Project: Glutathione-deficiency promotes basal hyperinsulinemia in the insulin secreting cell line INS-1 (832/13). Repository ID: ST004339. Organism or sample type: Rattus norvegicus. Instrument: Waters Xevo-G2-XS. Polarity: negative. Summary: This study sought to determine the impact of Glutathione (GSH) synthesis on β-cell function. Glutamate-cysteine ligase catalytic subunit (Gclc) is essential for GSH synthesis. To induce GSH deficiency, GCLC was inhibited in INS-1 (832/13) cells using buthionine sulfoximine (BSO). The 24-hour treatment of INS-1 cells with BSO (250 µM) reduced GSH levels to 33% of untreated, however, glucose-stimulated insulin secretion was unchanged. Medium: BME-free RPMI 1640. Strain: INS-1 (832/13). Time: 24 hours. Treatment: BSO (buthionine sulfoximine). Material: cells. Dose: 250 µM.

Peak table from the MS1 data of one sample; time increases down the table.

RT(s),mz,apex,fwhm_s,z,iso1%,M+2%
471,307.113,5.4e3,2,-,-,-
471,442.018,6.9e4,2,1,10,-
471,680.067,4.1e4,2,1,4,-
471,679.813,2.5e4,2,2,132,-
471,156.077,1.9e4,3,1,7,14
471,680.569,1.6e4,2,-,-,-
471,951.941,1.2e4,2,2,119,-
471,255.107,6.0e3,4,-,-,-
471,179.123,5.8e3,4,-,-,-
471,1067.780,5.7e3,2,-,-,-
471,1067.407,5.6e3,3,2,80,-
471,662.307,2.1e4,2,2,43,-
471,662.056,1.4e4,2,2,114,-
471,843.404,7.7e3,2,-,-,-
471,1067.656,5.8e3,3,-,-,-
472,1067.528,5.8e3,3,-,-,-
472,320.388,4.9e4,2,-,-,-
472,443.940,3.2e4,3,-,-,-
472,342.042,2.7e4,2,1,12,-
472,216.052,2.2e4,2,-,-,-
472,683.126,5.7e3,2,-,-,-
472,445.940,7.4e4,3,-,-,-
472,128.034,6.8e4,3,-,-,-
472,444.941,6.5e4,3,-,-,-
472,196.062,5.3e4,2,-,-,-
472,441.940,5.2e4,1,-,-,-
472,446.942,4.3e4,3,-,-,-
472,1138.890,4.2e4,2,3,196,-
472,240.333,2.4e4,2,-,-,-
472,854.165,1.9e4,2,2,61,-
472,1073.005,1.8e4,2,2,126,-
472,303.375,1.6e4,2,-,-,-
472,172.060,1.4e4,3,-,-,-
472,380.028,1.3e4,2,1,19,-
472,853.915,1.2e4,3,2,160,-
472,362.017,1.1e4,2,1,16,-
472,714.997,8.4e3,2,3,95,-
472,649.118,7.8e3,2,1,27,-
472,683.329,5.6e3,3,-,-,-
473,327.051,2.3e4,3,-,-,-
473,259.020,6.8e3,3,-,-,-
473,338.050,6.1e3,3,-,-,-
473,255.235,5.5e3,3,-,-,-
473,757.683,5.7e4,2,3,115,-
473,568.010,7.2e3,2,-,-,-
474,521.983,5.4e4,3,1,9,-
474,593.519,3.3e4,2,-,-,-
474,593.273,2.6e4,2,2,94,-
474,594.021,1.1e4,2,-,-,-
474,255.232,5.7e3,3,-,-,-
474,1076.546,9.2e3,2,3,153,-
474,1198.551,7.9e3,2,2,113,-
474,1187.908,7.7e3,1,2,138,-
474,587.131,7.2e4,3,1,19,11
474,294.082,1.9e4,2,-,-,-
474,885.112,4.0e4,2,1,29,15
474,465.978,2.1e4,2,-,-,-
474,1032.967,6.1e3,2,2,100,-
474,494.972,5.8e3,3,-,-,-
475,422.084,3.0e4,1,-,-,-
475,387.045,2.4e4,13,-,-,-
475,136.963,4.2e4,4,1,2,-
475,855.183,2.1e4,2,1,31,15
475,1154.029,1.5e4,2,2,128,-
475,520.012,1.0e4,5,-,-,-
475,494.965,6.1e3,3,-,-,-
475,579.023,5.5e3,3,-,-,-
475,451.999,5.4e3,1,-,-,-
475,313.925,6.6e4,2,-,-,-
475,256.899,6.1e4,2,-,-,-
475,400.954,2.2e4,4,-,-,-
475,251.961,1.2e4,3,-,-,-
475,418.026,1.1e4,2,-,-,-
475,441.032,9.6e3,3,-,-,-
475,134.046,8.2e3,4,-,-,-
475,544.935,5.5e3,2,-,-,-
475,869.095,5.5e3,2,3,128,-
476,484.554,7.2e4,1,-,-,-
476,542.925,6.5e4,2,-,-,-
476,464.950,6.3e4,2,-,-,-
476,484.382,6.2e4,2,-,-,-
476,313.921,6.0e4,3,-,-,-
476,158.924,4.5e4,3,-,-,-
476,504.953,3.9e4,3,-,-,-
476,811.699,3.7e4,2,3,126,-
476,520.997,3.6e4,4,-,-,-
476,564.949,1.5e4,3,1,37,-
476,575.980,1.4e4,2,-,-,-
476,403.197,1.3e4,3,-,-,-
476,480.974,1.0e4,3,1,18,-
476,566.958,8.9e3,2,1,19,-
476,340.838,7.5e3,2,-,-,-
476,493.941,6.0e3,3,-,-,-
476,634.037,1.4e4,2,2,45,-
476,633.783,1.4e4,2,2,86,-
476,353.001,8.5e3,2,-,-,-
476,372.960,4.9e4,3,-,-,-
477,236.901,1.0e4,4,-,-,-
477,416.973,1.0e4,2,-,-,-
477,96.962,9.8e3,2,-,-,-
477,355.932,9.4e3,3,-,-,-
477,358.880,6.0e3,2,-,-,-
477,742.067,9.8e3,2,1,30,-
477,218.945,8.8e3,3,-,-,-
477,1016.461,5.4e4,2,2,109,-
477,373.944,2.4e4,2,-,-,-
477,606.073,1.8e4,10,1,19,-
477,236.904,9.7e3,2,-,-,-
477,328.924,8.9e3,3,-,-,-
477,677.635,5.4e3,2,-,-,-
478,1137.527,1.9e4,2,2,115,-
478,518.982,1.8e4,8,-,-,-
478,534.565,6.5e3,2,-,-,-
478,318.047,5.2e3,2,-,-,-
478,174.946,2.4e4,6,-,-,-
478,255.232,5.8e3,3,-,-,-
478,572.182,5.3e3,2,-,-,-
479,247.035,1.8e4,2,-,-,-
479,159.056,1.0e4,2,-,-,-
479,540.051,8.0e3,7,1,22,-
479,411.116,5.8e3,3,-,-,-
479,587.131,2.4e4,5,-,-,-
479,425.080,2.0e4,36,-,-,-
479,800.828,9.5e3,2,2,89,-
479,305.067,6.8e3,3,-,-,-
479,1097.488,5.1e4,3,2,118,-
479,731.322,1.5e4,2,3,114,-
479,749.186,1.7e4,2,1,25,14
479,523.079,8.4e3,2,2,38,-
479,398.534,7.7e3,2,2,34,-
479,1047.165,6.2e3,2,1,41,-
480,566.182,1.8e4,2,1,26,-
480,217.119,1.7e4,3,-,-,-
480,798.083,6.1e3,2,-,-,-
480,480.944,6.4e4,3,-,-,-
480,461.949,1.5e4,3,1,12,-
480,482.197,9.9e3,2,-,-,-
480,495.954,9.4e3,5,-,-,-
480,497.972,8.8e3,4,-,-,-
480,1050.488,7.2e3,2,2,78,-
480,1155.753,5.5e3,2,-,-,-
480,402.010,3.6e4,3,-,-,-
480,308.098,3.0e4,9,-,-,-
480,145.375,2.5e4,2,-,-,-
480,552.167,1.4e4,2,1,25,-
480,555.061,1.0e4,2,-,-,-
480,280.101,1.0e4,5,-,-,-
480,584.140,7.7e3,4,1,31,-
480,227.099,7.5e3,4,-,-,-
480,151.117,7.1e3,3,-,-,-
480,1155.552,6.6e3,3,-,-,-
480,290.088,5.4e3,11,-,-,-
480,204.049,5.4e3,12,-,-,-
481,538.151,2.1e4,2,1,21,-
481,319.064,1.2e4,3,-,-,-
481,132.029,9.8e3,11,-,-,-
481,232.925,6.0e3,7,-,-,-
481,881.855,6.7e3,2,2,84,-
481,257.008,5.7e3,3,-,-,-
481,524.140,5.5e3,2,-,-,-
482,535.082,3.4e4,2,2,36,-
482,328.923,2.8e4,2,-,-,-
482,346.932,6.1e3,3,-,-,-
482,1071.183,6.1e3,2,1,45,-
482,449.319,5.9e4,2,-,-,-
482,442.018,4.5e4,3,-,-,-
482,369.093,2.3e4,2,-,-,-
482,449.488,1.6e4,1,-,-,-
482,519.964,1.6e4,3,-,-,-
482,345.093,7.7e3,2,-,-,-
482,533.172,6.3e3,3,-,-,-
482,537.976,5.6e3,2,-,-,-
482,431.093,7.1e4,2,1,16,4
482,773.196,2.6e4,2,1,27,13
482,543.958,1.3e4,2,1,17,-
482,595.171,5.6e3,3,-,-,-
482,443.016,5.4e3,2,-,-,-
483,254.990,2.0e4,3,1,8,-
483,975.299,1.9e4,2,1,38,-
483,706.288,1.3e4,2,2,67,-
484,479.961,2.5e4,4,-,-,-
484,478.975,8.2e3,4,-,-,-
484,176.934,2.8e4,3,-,-,-
484,435.124,7.4e3,12,-,-,-
484,445.083,1.1e4,3,-,-,-
484,314.905,8.8e3,4,-,-,-
484,446.069,7.6e3,3,-,-,-
484,432.051,5.8e3,3,-,-,-
485,338.988,1.5e4,5,-,-,-
486,318.858,1.3e4,3,-,-,-
486,236.904,6.7e3,4,-,-,-
486,535.962,6.5e3,2,-,-,-
487,984.295,1.0e4,2,1,51,-
488,280.101,6.4e3,3,-,-,-
488,248.973,5.9e3,2,-,-,-
489,1137.356,2.3e4,2,1,46,-
489,1119.980,6.4e3,4,-,-,-
490,1198.416,4.1e4,1,-,-,-
490,986.752,1.7e4,3,-,-,-
490,1198.771,1.5e4,3,-,-,-
490,986.866,1.2e4,4,1,45,44
490,1118.786,1.2e4,2,-,-,-
490,1199.696,1.1e4,3,-,-,-
490,1048.736,9.7e3,3,-,-,-
490,159.113,8.6e3,3,-,-,-
490,1198.913,8.3e3,2,-,-,-
490,882.828,7.4e3,2,-,-,-
490,1058.488,7.1e3,2,-,-,-
490,1047.296,5.5e3,3,-,-,-
490,1118.924,5.4e3,2,-,-,-
490,1198.270,4.5e4,2,1,12,-
490,1118.391,3.1e4,3,-,-,-
490,1198.559,2.9e4,2,1,33,-
490,986.572,2.1e4,2,-,-,-
490,986.691,1.8e4,3,-,-,-
490,1048.610,1.7e4,3,1,41,-
490,1118.651,1.6e4,2,-,-,-
490,986.809,1.3e4,3,1,35,-
490,931.819,1.2e4,3,1,24,-
490,217.001,8.2e3,4,-,-,-
490,1119.917,8.1e3,3,-,-,-
490,1120.844,6.2e3,3,-,-,-
490,1197.055,6.0e3,3,-,-,-
490,1196.913,5.9e3,3,-,-,-
490,556.163,5.8e3,2,1,40,-
490,1049.483,5.5e3,3,-,-,-
490,1047.176,5.5e3,3,-,-,-
490,1198.124,3.8e4,3,-,-,-
490,1199.841,1.2e4,3,-,-,-
490,986.392,1.0e4,3,-,-,-
490,1129.318,7.4e3,2,-,-,-
490,1050.796,7.1e3,3,-,-,-
490,1049.856,7.0e3,3,-,-,-
490,1117.255,6.5e3,3,-,-,-
491,609.207,6.5e3,3,-,-,-
491,552.003,5.3e3,5,-,-,-
492,690.234,1.0e4,2,2,57,-
492,478.791,9.4e3,2,-,-,-
492,620.685,6.3e3,2,-,-,-
493,280.101,7.1e3,3,-,-,-
494,587.134,8.4e3,20,1,28,-
494,294.883,1.5e4,3,-,-,-
494,248.973,6.9e3,3,-,-,-
495,191.159,6.2e3,13,-,-,-
495,1128.326,5.7e3,2,-,-,-
496,236.907,6.9e3,6,-,-,-
496,329.004,5.5e3,13,1,19,-
497,312.891,1.2e4,23,-,-,-
497,372.857,6.9e3,22,-,-,-
498,294.879,1.8e4,19,-,-,-
499,234.914,5.8e4,25,-,-,-
499,235.913,5.7e3,26,-,-,-
499,248.973,7.0e3,3,-,-,-
500,174.949,3.6e4,84,-,-,-
500,280.105,7.5e3,7,-,-,-
500,477.188,9.5e3,32,-,-,-
501,401.068,6.2e3,43,-,-,-
502,252.924,8.0e3,18,-,-,-
503,248.970,7.3e3,9,-,-,-
504,248.973,6.7e3,5,-,-,-
505,134.864,1.2e4,3,-,-,-
505,132.865,1.1e4,3,-,-,-
508,343.994,2.5e4,17,-,-,-
508,232.925,2.5e4,22,-,-,-
509,256.962,7.6e3,19,-,-,-
510,237.090,4.6e4,81,-,-,-
510,232.922,2.6e4,2,-,-,-
511,256.958,7.4e3,3,-,-,-
515,248.973,6.3e3,4,-,-,-
516,232.925,2.8e4,6,-,-,-
517,280.105,9.1e3,4,-,-,-
517,248.970,6.5e3,3,-,-,-
518,232.922,3.1e4,6,-,-,-
518,280.101,1.0e4,4,1,13,-
519,449.158,6.1e3,78,-,-,-
521,469.202,7.8e3,84,-,-,-
521,248.973,6.5e3,6,-,-,-
521,309.101,6.1e3,96,-,-,-
522,280.105,1.1e4,8,-,-,-
524,274.883,6.0e3,24,-,-,-
527,683.267,1.0e4,6,1,37,14
528,280.101,1.0e4,2,1,14,-
528,255.232,9.0e3,49,-,-,-
530,256.958,1.2e4,3,-,-,-
530,255.235,8.6e3,3,1,23,-
530,265.146,5.3e3,26,-,-,-
532,286.910,7.2e3,8,-,-,-
536,248.970,7.3e3,12,-,-,-
536,265.149,5.3e3,6,-,-,-
536,273.889,6.0e3,63,-,-,-
537,307.114,1.0e4,39,-,-,-
537,256.958,1.5e4,3,-,-,-
538,280.101,8.7e3,7,-,-,-
540,248.970,7.5e3,5,-,-,-
541,256.962,1.6e4,4,-,-,-
542,286.910,8.9e3,7,-,-,-
543,280.105,8.0e3,3,-,-,-
543,221.031,6.5e3,7,-,-,-
543,232.925,7.3e4,3,-,-,-
545,274.879,1.2e4,11,1,20,-
546,221.028,6.7e3,4,1,23,-
547,256.962,1.8e4,4,-,-,-
548,280.105,8.2e3,6,-,-,-
549,221.031,6.5e3,2,-,-,-
550,286.914,9.7e3,4,-,-,-
552,234.914,2.9e4,2,-,-,-
553,248.973,8.5e3,7,-,-,-
554,398.118,5.3e3,21,-,-,-
555,256.962,2.1e4,10,-,-,-
555,265.149,5.2e3,3,-,-,-
556,274.883,1.4e4,5,-,-,-
556,274.879,1.3e4,8,-,-,-
557,286.910,1.0e4,13,-,-,-
557,258.922,5.6e3,14,-,-,-
557,221.028,6.5e3,3,-,-,-
558,258.918,5.3e3,3,-,-,-
559,221.031,7.0e3,9,-,-,-
559,248.973,9.1e3,3,-,-,-
563,156.943,6.1e3,64,-,-,-
563,248.970,8.4e3,11,-,-,-
564,194.905,2.1e4,66,1,20,-
564,256.958,2.1e4,10,-,-,-
565,256.962,2.1e4,8,-,-,-
566,274.883,1.5e4,2,-,-,-
566,248.973,8.7e3,3,-,-,-
566,177.902,6.5e3,69,-,-,-
569,197.994,7.5e3,63,-,-,-
571,196.992,6.0e4,64,-,-,-
571,221.031,7.1e3,13,-,-,-
571,280.101,6.3e3,3,-,-,-
572,173.956,2.4e4,57,-,-,-
572,234.917,2.7e4,16,-,-,-
572,256.962,2.3e4,3,-,-,-
572,258.922,6.0e3,15,-,-,-
572,178.982,5.6e3,73,-,-,-
573,336.897,1.0e4,49,1,23,-
573,352.858,6.7e3,40,-,-,-
573,292.890,5.2e4,41,1,18,23
573,233.923,1.4e4,50,-,-,-
573,370.868,1.4e4,37,1,28,-
573,286.910,1.2e4,14,-,-,-
573,310.901,1.1e4,42,-,-,-
573,155.946,8.5e3,61,-,-,-
573,288.908,5.4e3,3,-,-,-
574,316.927,5.4e3,49,-,-,-
574,286.914,1.3e4,5,-,-,-
575,274.879,1.9e4,15,-,-,-
575,214.913,9.3e3,59,1,15,-
575,208.933,1.3e4,67,-,-,-
577,286.910,1.3e4,11,-,-,-
578,210.931,5.6e3,69,-,-,-
582,325.512,3.2e4,8,-,-,-
582,421.226,1.4e4,12,1,24,11
582,265.146,1.1e4,20,-,-,-
582,293.178,5.2e4,10,-,-,-
582,425.257,5.0e4,10,1,19,-
583,469.283,2.7e4,11,1,24,-
583,297.152,1.7e4,15,1,21,6
583,513.309,1.4e4,11,1,29,-
583,183.011,1.1e4,10,1,11,-
583,398.232,6.5e3,10,-,-,-
583,307.195,9.1e3,10,-,-,-
583,294.182,7.4e3,7,-,-,-
583,557.335,6.7e3,11,1,29,-
583,577.125,5.8e3,12,-,-,-
583,473.282,5.7e3,12,-,-,-
584,417.209,5.2e3,11,1,30,-
585,256.958,8.1e3,2,-,-,-
586,282.251,1.9e4,14,-,-,-
587,269.249,1.1e4,8,1,18,-
587,256.962,6.4e3,5,-,-,-
588,286.914,5.9e3,5,-,-,-
590,269.246,8.7e3,2,-,-,-
595,248.973,6.5e4,44,-,-,-
597,269.246,6.6e3,5,-,-,-
600,212.223,3.4e4,37,-,-,-
600,212.339,9.4e3,14,-,-,-
603,166.982,6.1e3,8,-,-,-
603,140.998,6.0e3,32,1,10,-
604,242.104,7.1e3,21,-,-,-
605,95.978,2.2e4,29,-,-,-
605,173.956,1.7e4,14,-,-,-
605,77.968,9.0e3,24,-,-,-
605,178.983,3.3e4,26,-,-,-
605,96.976,1.7e4,27,-,-,-
605,174.954,1.4e4,18,-,-,-
605,120.017,8.9e3,31,-,-,-
605,222.031,5.4e3,18,-,-,-
605,221.031,2.9e4,15,-,-,-
606,92.963,1.0e4,30,1,6,-
606,78.961,7.8e3,23,-,-,-
607,233.923,5.4e3,11,-,-,-
607,232.925,3.9e4,24,-,-,-
607,256.962,2.7e4,9,-,-,-
607,292.891,5.4e3,17,-,-,-
612,256.962,2.4e4,26,-,-,-
613,269.249,8.9e3,6,-,-,-
614,282.251,1.2e4,15,-,-,-
614,254.983,8.5e3,38,-,-,-
618,248.079,5.5e3,16,-,-,-
